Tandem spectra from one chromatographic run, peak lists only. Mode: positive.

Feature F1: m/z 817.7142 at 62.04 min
799.7564 132
759.5765 42
758.5781 47
676.6738 50
632.6085 41
184.9048 55
184.0130 999

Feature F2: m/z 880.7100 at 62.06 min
863.6728 53
862.8210 47
821.6601 386
820.6619 104
793.5463 90
739.7541 123
697.8011 36
621.4975 72
607.5987 103
605.6207 63
604.6440 36
594.5763 45
581.6174 74
580.5319 34
579.6492 154
286.9698 49
183.9938 999

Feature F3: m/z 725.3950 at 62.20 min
708.4381 376
707.6407 292
706.8025 114
682.5594 182
681.5582 38
667.5004 35
666.5360 999
627.5997 164
601.5469 140
542.6061 50
468.5444 30
453.4529 31
365.2486 499
364.2490 601
362.2665 207
361.2668 159
351.3402 580
339.9011 127
333.3226 139

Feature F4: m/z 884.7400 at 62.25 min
867.8441 682
866.8571 575
841.6318 149
826.7688 189
825.6938 691
824.4903 118
799.6453 332
798.5250 108
797.6124 507
743.7275 999
683.7482 161
673.6487 131
627.6289 169
625.5834 701
624.6934 612
615.6315 127
603.5110 289
602.6532 173
600.5961 119
599.7817 198
314.2198 104
283.0070 915
265.0955 119
238.1320 123
198.0243 404
197.0174 586
185.0371 154
184.0122 591

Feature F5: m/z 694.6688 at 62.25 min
691.8556 42
676.6917 349
608.7359 38
482.4572 35
428.0099 44
400.8643 35
328.2964 34
326.6660 35
317.7617 36
311.2942 951
310.2824 226
309.2783 999
290.6831 34
290.2115 33
280.2982 41
265.2906 39
186.0775 81
185.0768 258
184.0729 871
162.8961 35
131.9297 40
131.1544 36
109.1007 45
94.8641 34

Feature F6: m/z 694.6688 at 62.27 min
677.6111 158
676.6909 999
650.6042 39
451.5325 32
423.4362 35
311.2607 421
310.2000 89
309.2515 388
184.0632 94

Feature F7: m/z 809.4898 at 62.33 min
792.3583 152
750.6425 37
749.5599 46
537.3095 38
435.4637 999
417.4709 460
339.9864 125

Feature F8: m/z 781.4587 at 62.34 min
764.5840 233
763.8561 142
762.6778 38
738.6416 30
722.6045 110
721.5482 160
657.6778 74
656.7326 143
640.6157 48
598.5746 30
535.6026 39
524.5497 33
523.5955 39
522.4349 36
521.5057 34
510.4660 70
509.4935 89
420.4182 38
407.4000 999
393.3111 33
392.3416 46
390.3561 34
389.3972 405
339.9864 139
184.0255 45

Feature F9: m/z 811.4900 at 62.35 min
794.4976 373
793.6651 214
792.8959 69
752.6767 335
751.5422 581
649.7211 49
648.7369 101
631.7188 127
630.6605 244
628.5616 48
627.6351 107
626.5933 36
565.5352 41
552.5148 56
551.5204 157
538.5067 92
537.5179 250
523.5504 63
437.4570 952
436.4657 800
435.4433 999
419.4457 397
418.4417 337
417.4550 496
341.9711 121
340.9855 86
339.9677 158
184.0222 288

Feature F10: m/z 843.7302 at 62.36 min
826.7972 215
825.8247 131
703.7100 187
659.6152 36
185.0296 83
184.0289 999

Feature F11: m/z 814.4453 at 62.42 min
797.6983 111
796.7007 293
795.7194 56
755.5908 52
673.7667 50
629.5698 254
625.5702 36
493.4199 42
476.4335 999
474.4746 31
467.5176 32
451.4962 30
448.3233 77
423.3859 169
420.3322 140
395.3206 50
392.2979 441
390.3195 45
364.2431 59
339.2834 150
184.9338 34
184.0204 402

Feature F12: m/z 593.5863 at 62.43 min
585.5601 58
584.9139 341
577.3192 55
576.4053 145
575.5323 437
533.4359 64
351.2630 55
347.3714 61
341.1668 58
337.3244 999
327.2949 290
319.3269 611
310.3139 178
309.2969 752
297.2519 385
281.2825 619
257.3022 124
239.1891 340
225.2179 214
211.1714 331
197.1738 396
183.1655 345
169.1099 312
155.1142 240
151.1309 53
141.0867 250
127.0897 208
113.0730 119

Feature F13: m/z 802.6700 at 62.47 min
794.0441 41
785.6623 37
784.8697 47
759.5995 78
743.5662 40
661.6375 471
603.5831 34
545.5499 32
183.9985 999

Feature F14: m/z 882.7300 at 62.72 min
865.7687 62
864.6456 112
847.4852 63
824.7012 31
823.6720 186
797.7252 88
795.5685 122
741.6583 131
699.7311 40
626.5119 44
625.6555 41
623.6071 83
622.4626 208
609.6726 35
600.5906 90
599.6058 75
597.5582 57
594.5181 32
305.9980 32
286.9962 57
282.9713 56
184.9252 37
184.0061 999

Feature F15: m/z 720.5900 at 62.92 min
702.6577 64
595.4453 37
579.5594 60
184.0070 999

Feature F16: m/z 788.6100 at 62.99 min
770.7039 48
729.5120 32
647.6482 74
603.5729 300
476.4114 98
364.2297 35
185.0145 50
184.0330 999

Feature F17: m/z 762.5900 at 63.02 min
744.7704 36
621.6248 108
577.5613 361
185.9838 87
184.9814 250
184.0239 999

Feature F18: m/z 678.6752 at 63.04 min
678.6754 999
664.9136 16
660.6595 109
458.7829 15
446.7797 15
410.0389 16
384.3833 70
312.3257 179
307.7690 19
294.3159 120
282.3144 18
257.9012 15
184.0732 84
180.2135 15
95.0853 34
93.1138 13

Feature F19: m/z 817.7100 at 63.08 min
817.7162 106
800.7208 94
799.7758 122
759.6866 59
758.5750 76
676.7051 250
632.6851 66
576.5450 38
546.5624 42
185.0061 57
184.0144 999

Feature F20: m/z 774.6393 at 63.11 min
756.4949 46
731.5433 146
633.6050 122
390.2491 65
184.9540 37
184.0100 999

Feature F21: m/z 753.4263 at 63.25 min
736.6399 468
735.6974 592
734.7698 117
710.6004 256
709.5763 180
694.5097 120
629.6913 117
612.6737 169
550.5739 110
536.6047 189
522.5082 123
510.4855 208
509.5084 114
508.5863 310
507.5184 187
496.5786 119
494.4738 121
482.5505 444
481.5438 221
393.2955 839
392.2988 971
390.3815 113
379.3779 999
365.3848 108
364.3624 142
362.2947 252
361.3229 614
339.9500 169

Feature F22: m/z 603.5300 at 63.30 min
586.5020 170
585.5162 311
567.5943 46
547.5330 72
529.5461 168
445.2390 87
367.2672 45
347.2820 54
341.2851 779
339.2381 194
333.1409 257
321.2388 277
319.2697 101
313.2719 44
305.0912 118
267.2624 63
266.1418 59
265.1988 999
263.1963 112
247.1786 186
245.2380 78
177.1481 49
165.1553 47
163.0367 64
161.1575 44
151.0185 49
149.0519 69
135.0296 107

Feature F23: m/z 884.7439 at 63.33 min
867.7781 69
866.7189 86
841.7161 31
825.7600 228
799.6992 46
797.5580 104
743.8073 155
701.6445 39
637.5926 111
625.5970 175
624.6005 115
620.6060 36
603.6516 99
602.6354 40
601.4973 36
599.5641 55
539.5191 97
282.9759 185
185.0067 39
184.0297 999

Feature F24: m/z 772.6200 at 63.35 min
772.6220 113
755.6404 60
754.7134 46
729.5143 147
713.5486 65
631.6230 179
600.6160 43
578.5820 34
504.4473 38
460.3468 52
459.2755 37
434.2999 38
433.3220 39
195.0484 40
184.0191 999

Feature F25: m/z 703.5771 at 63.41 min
686.5544 33
685.6047 248
365.2772 153
364.2889 218
340.3142 37
339.2794 41
184.7787 35
184.0399 999

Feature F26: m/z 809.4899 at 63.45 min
792.3539 163
750.5393 152
749.5331 223
685.7530 103
684.7104 166
625.6365 44
538.5521 65
537.5730 86
435.4297 999
417.4323 483
340.0300 132
183.9790 64

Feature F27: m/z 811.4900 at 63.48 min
794.5709 86
793.8676 74
767.6517 108
752.5898 736
751.5681 999
686.7478 106
649.7217 60
648.6619 124
631.7499 138
630.6826 149
628.5822 102
627.5737 186
626.5875 68
566.6133 59
565.5187 79
552.5402 150
551.4702 161
538.5263 242
537.4919 290
524.5497 71
523.5331 81
437.4736 228
436.4798 161
435.4222 234
419.4431 136
418.5109 71
417.4160 126
184.0150 255

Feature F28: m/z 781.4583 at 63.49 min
764.5458 250
763.8278 231
762.9261 98
722.5270 496
721.5116 588
657.6155 281
656.6552 451
640.6715 135
598.5720 102
597.4928 108
538.5816 127
537.5385 117
536.5917 182
535.4685 146
524.5624 136
523.4762 124
522.4755 206
521.4459 136
510.4817 446
509.4736 417
508.4496 144
507.4841 124
407.3962 999
393.3293 89
392.2924 97
389.3839 447
339.9916 169
184.0110 101

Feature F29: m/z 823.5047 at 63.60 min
806.5759 149
805.7870 99
804.7766 42
764.6058 128
763.5686 142
682.6566 35
578.6010 49
577.5725 82
565.5847 31
564.5939 41
563.5638 88
552.5481 224
551.5616 380
550.5443 201
549.5442 293
538.5584 50
537.6052 68
535.5354 62
524.4935 90
523.4759 152
450.0621 46
449.4556 999
431.4780 532
339.9409 137
184.0094 156

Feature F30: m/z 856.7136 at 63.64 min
856.7167 137
839.7983 37
838.8271 38
797.6120 93
796.7608 54
770.5260 61
769.5157 148
715.7180 60
537.6403 37
184.0340 999

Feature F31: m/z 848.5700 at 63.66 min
831.6818 167
830.7853 180
829.7891 120
789.6530 53
788.6360 62
747.5333 72
724.8627 51
723.7727 69
707.5709 38
603.5852 73
591.6951 45
577.5557 595
576.5336 110
575.5493 269
563.5734 121
551.6194 149
550.6023 50
549.5318 430
519.8792 47
509.5214 40
492.5373 999
491.5254 528
474.5402 621
473.5403 285
321.9781 139
186.0368 45
185.0320 99
184.0382 410

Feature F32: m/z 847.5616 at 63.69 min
830.7550 74
829.9340 98
828.7903 73
787.6583 33
662.6776 39
576.5156 61
575.5098 115
549.5748 42
547.6331 35
491.4946 999
473.5159 658
321.9485 128
185.0027 96
184.0089 539

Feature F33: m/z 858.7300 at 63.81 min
841.8260 158
840.8673 61
799.6169 67
771.5552 121
717.7217 999
696.7859 86
674.5674 33
673.6271 60
601.6200 34
599.5306 88
577.6110 68
575.6135 47
561.4272 111
282.9827 151
184.9916 73
184.0211 929

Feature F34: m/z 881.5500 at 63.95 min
864.5087 756
822.7002 164
821.7007 187
621.5267 48
507.5567 999

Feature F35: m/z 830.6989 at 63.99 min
813.8116 78
771.5363 86
689.7114 568
668.6823 48
575.5679 101
573.5631 56
559.5912 69
533.5132 36
521.4719 58
184.8280 30
184.0098 999

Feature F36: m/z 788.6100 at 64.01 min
770.6897 42
729.5931 34
647.5948 68
603.5615 350
392.2708 60
184.9824 46
183.9996 999

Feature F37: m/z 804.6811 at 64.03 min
787.6807 98
786.6303 97
745.5135 96
663.7200 32
621.6312 34
605.6329 175
575.5947 30
563.4932 31
561.4936 97
559.5762 68
549.4712 109
547.4970 215
535.4600 49
533.4631 337
531.4616 31
522.5440 105
519.4888 73
507.4557 63
505.5759 39
184.0100 999

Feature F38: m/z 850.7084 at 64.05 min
833.7238 599
832.4760 225
815.6990 161
807.6532 56
792.6388 107
791.6537 248
790.6402 47
782.7020 137
768.6228 44
763.5439 74
709.6885 130
651.5466 61
605.6732 92
597.5952 40
593.7237 44
591.5789 68
579.5660 392
578.6801 152
577.5590 999
576.6297 46
565.5518 121
563.5587 163
551.5494 865
550.5099 67
549.5559 229
523.3867 49
522.1122 43
184.0039 78

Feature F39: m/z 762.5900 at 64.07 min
744.8270 34
621.6323 72
577.5593 462
186.0113 86
184.9907 250
184.0125 999

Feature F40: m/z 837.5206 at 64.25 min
820.5422 91
819.7664 64
818.7542 36
778.6570 374
777.6403 104
652.5967 112
651.6149 32
577.6400 54
566.6307 37
565.5493 87
564.5463 49
563.5481 65
551.5460 41
549.5123 35
538.5049 33
537.5103 60
508.3891 43
463.5045 999
445.4741 543
339.9804 105

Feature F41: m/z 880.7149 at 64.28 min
863.7769 69
821.7062 999
793.4967 40
635.6715 34
621.5355 54
607.5897 53
579.5513 75
535.5051 196
286.9315 33
184.0253 71

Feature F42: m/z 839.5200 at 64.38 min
822.5045 266
821.3541 132
780.7747 383
779.6662 194
658.8396 32
654.6300 106
566.6141 70
565.5715 120
564.7383 47
552.6443 36
551.5735 76
465.5071 999
464.4963 734
463.4952 846
447.4885 477
446.5192 339
445.4723 458
342.0223 91
341.0692 72
339.9904 121

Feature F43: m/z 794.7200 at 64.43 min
777.7557 255
776.5542 46
736.6124 44
735.5963 199
653.6251 150
605.5944 68
604.6679 30
577.5875 162
576.5776 100
551.5707 236
550.5475 129
549.5423 466
548.5488 215
547.5352 63
537.5561 91
535.5280 102
523.5245 999
522.5021 503
521.5232 391
520.5872 54
509.5254 41
495.4891 317
494.4797 222
493.4836 84
184.0694 196

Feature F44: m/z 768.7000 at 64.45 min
751.7068 134
750.6328 31
725.5405 68
710.5730 98
709.5233 724
627.5698 999
579.5791 150
578.5696 64
551.5178 284
550.5450 159
549.5783 44
537.6011 45
525.5687 63
524.5810 67
523.5037 584
522.5008 309
521.4850 80
509.4742 113
497.4695 368
496.4744 324
495.4614 467
494.4608 202
493.4388 71
469.4214 130
468.4212 155
467.5012 89
184.0002 179

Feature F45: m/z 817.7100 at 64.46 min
801.7795 42
800.7413 185
799.6257 233
759.6278 160
758.6463 154
757.6288 31
703.6081 49
691.6119 43
676.7053 87
632.5936 138
578.5292 33
561.5766 48
550.5455 153
549.5386 59
546.5012 35
505.2341 67
496.4575 127
495.5289 68
463.3874 30
461.0756 36
281.1458 44
235.9477 53
185.0092 48
184.0289 999

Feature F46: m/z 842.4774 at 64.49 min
825.7579 999
824.7624 298
783.6796 268
782.6661 254
657.6741 168
625.5951 146
599.6464 113
597.5681 358
577.5476 141
575.5979 413
573.5688 84
571.5370 144
569.5632 313
563.6620 78
549.5978 95
523.5352 292
521.4931 601
504.3069 85
495.4191 282
476.4518 122
465.5626 104
463.5412 85
451.4814 349
447.5306 80
423.4973 78
420.3937 245
392.3063 622
184.0728 261

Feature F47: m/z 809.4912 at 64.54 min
792.5744 161
791.8396 208
750.5358 592
749.5153 962
685.7237 165
684.6831 259
628.6605 71
626.5416 73
625.5350 164
564.5341 105
563.4900 186
552.5381 75
551.5038 123
550.4990 178
549.5095 277
538.5059 474
537.4985 718
536.5928 239
535.5873 334
524.5377 95
523.5064 170
522.4292 66
510.4667 111
509.4514 166
435.4379 999
417.4247 442
339.9437 130
184.0002 326

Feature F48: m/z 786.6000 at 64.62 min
392.2358 45
184.0011 999

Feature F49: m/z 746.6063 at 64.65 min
703.4902 85
605.5687 557
518.4244 34
184.0035 999

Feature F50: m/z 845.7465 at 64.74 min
828.7635 999
827.7243 290
813.7768 46
810.7391 137
719.5419 133
705.6317 51
704.7618 56
660.6674 57
604.5723 188
603.5775 75
602.5640 167
601.5515 102
600.5383 103
599.5403 58
589.5787 42
576.5279 179
575.5146 105
574.5129 925
573.4932 456
548.5147 433
547.4868 266
546.4775 272
545.4869 183
522.5046 78
521.4824 76
507.2310 63
459.2891 46
184.0058 772

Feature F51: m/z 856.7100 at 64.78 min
839.7709 374
838.8878 93
838.0560 53
821.7086 77
798.6778 47
797.6653 166
796.7433 237
770.5310 90
769.6089 155
715.7722 114
611.5632 48
601.6419 64
600.5338 35
599.4659 109
597.6111 60
587.5640 31
585.6402 39
583.5096 68
575.5674 78
573.5757 71
571.5360 46
561.5796 39
535.5175 158
509.5323 85
313.3165 32
184.0192 999

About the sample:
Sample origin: Homo sapiens
Mass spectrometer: LTQ Orbitrap Velos
Preparation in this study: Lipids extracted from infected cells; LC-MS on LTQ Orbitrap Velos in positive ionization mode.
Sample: dose: MOI 5; method: lipidomics, positive ionization, LTQ Orbitrap Velos; strain: 2B4; treatment: icSARS-CoV delta ORF6 mutant infection; material: cells; time: 48 h post-infection
Title: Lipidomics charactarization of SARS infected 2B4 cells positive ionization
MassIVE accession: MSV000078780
